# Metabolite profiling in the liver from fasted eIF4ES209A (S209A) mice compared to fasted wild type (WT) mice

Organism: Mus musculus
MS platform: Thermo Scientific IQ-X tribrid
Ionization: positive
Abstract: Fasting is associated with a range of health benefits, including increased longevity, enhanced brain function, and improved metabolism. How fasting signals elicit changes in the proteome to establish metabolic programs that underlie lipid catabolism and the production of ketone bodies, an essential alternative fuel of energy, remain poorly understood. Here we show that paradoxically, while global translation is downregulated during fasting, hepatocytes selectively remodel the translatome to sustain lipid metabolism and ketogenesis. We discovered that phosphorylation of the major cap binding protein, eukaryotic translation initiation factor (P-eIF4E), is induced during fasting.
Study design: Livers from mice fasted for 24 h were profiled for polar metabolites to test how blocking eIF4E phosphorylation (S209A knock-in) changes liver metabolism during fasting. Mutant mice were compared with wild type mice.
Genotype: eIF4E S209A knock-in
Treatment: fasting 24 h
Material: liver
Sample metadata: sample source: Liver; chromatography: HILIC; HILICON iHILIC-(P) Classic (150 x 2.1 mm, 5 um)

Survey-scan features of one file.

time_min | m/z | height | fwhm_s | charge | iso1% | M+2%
11.68 | 120.102 | 4.2e6 | 71 | 1 | 5 | -
11.88 | 84.081 | 1.1e6 | 5 | - | - | -
11.99 | 147.113 | 2.0e7 | 14 | 1 | 7 | -
11.99 | 130.086 | 7.4e6 | 13 | 1 | 6 | -
11.99 | 358.201 | 1.9e6 | 14 | 1 | 13 | 4
12.02 | 84.081 | 4.0e6 | 14 | 1 | 6 | -
12.02 | 102.091 | 1.2e6 | 17 | 1 | 5 | -
12.02 | 99.092 | 6.3e5 | 14 | 1 | 5 | -
12.04 | 128.071 | 1.1e6 | 17 | 1 | 6 | -
12.20 | 320.218 | 1.1e6 | 19 | 1 | 14 | 1
12.73 | 257.933 | 2.1e6 | 13 | - | - | -
13.32 | 123.055 | 1.9e6 | 100 | - | - | -
13.32 | 122.081 | 1.2e6 | 84 | - | - | -
13.32 | 250.051 | 8.4e5 | 16 | 1 | 9 | 7
13.32 | 234.077 | 7.9e5 | 37 | 1 | 7 | -
13.39 | 84.911 | 2.7e6 | 14 | - | - | -
13.45 | 84.911 | 2.4e6 | 8 | - | - | -
13.47 | 86.909 | 1.2e6 | 11 | - | - | -
13.61 | 232.842 | 7.9e5 | 12 | - | - | -
13.61 | 314.788 | 6.6e5 | 11 | 1 | 2 | 32
13.63 | 176.876 | 8.6e6 | 14 | 1 | 1 | 22
13.63 | 94.930 | 6.4e6 | 14 | - | - | -
13.63 | 96.928 | 1.1e6 | 16 | - | - | -
13.66 | 216.868 | 2.6e6 | 16 | 1 | 1 | 20
13.66 | 298.814 | 2.0e6 | 14 | 1 | 2 | 28
13.69 | 160.902 | 1.2e7 | 17 | 1 | 1 | 15
13.69 | 282.840 | 2.9e6 | 14 | 1 | 2 | 20
13.69 | 338.807 | 1.1e6 | 14 | 1 | 3 | 26
13.71 | 200.894 | 3.2e6 | 15 | 1 | 1 | 14
13.71 | 266.866 | 2.2e6 | 14 | 1 | 2 | 13
13.71 | 78.956 | 1.7e6 | 17 | - | - | -
13.71 | 322.833 | 1.4e6 | 12 | 1 | 2 | 20
13.74 | 144.928 | 8.4e6 | 16 | 1 | 1 | 7
13.74 | 184.920 | 1.6e6 | 12 | 1 | 1 | 7
13.74 | 306.859 | 8.9e5 | 12 | 1 | 2 | 13
13.74 | 250.892 | 8.0e5 | 12 | 1 | 2 | 7
13.76 | 128.954 | 2.4e6 | 14 | 1 | 1 | 1
13.79 | 94.930 | 3.7e6 | 6 | - | - | -
14.05 | 144.982 | 9.5e5 | 249 | - | - | -
14.08 | 136.062 | 1.1e6 | 17 | - | - | -
14.16 | 158.165 | 1.2e6 | 35 | 1 | 9 | -
14.34 | 123.055 | 1.9e6 | 248 | - | - | -
14.34 | 136.062 | 1.2e6 | 229 | - | - | -
14.34 | 171.149 | 8.9e5 | 249 | - | - | -
14.47 | 250.051 | 9.7e5 | 49 | 1 | 7 | 8
14.60 | 247.167 | 8.1e5 | 242 | - | - | -
15.75 | 122.081 | 1.4e6 | 241 | - | - | -
15.75 | 104.071 | 1.3e6 | 243 | - | - | -
17.32 | 90.091 | 6.2e5 | 166 | - | - | -
17.97 | 212.095 | 1.2e7 | 190 | - | - | -
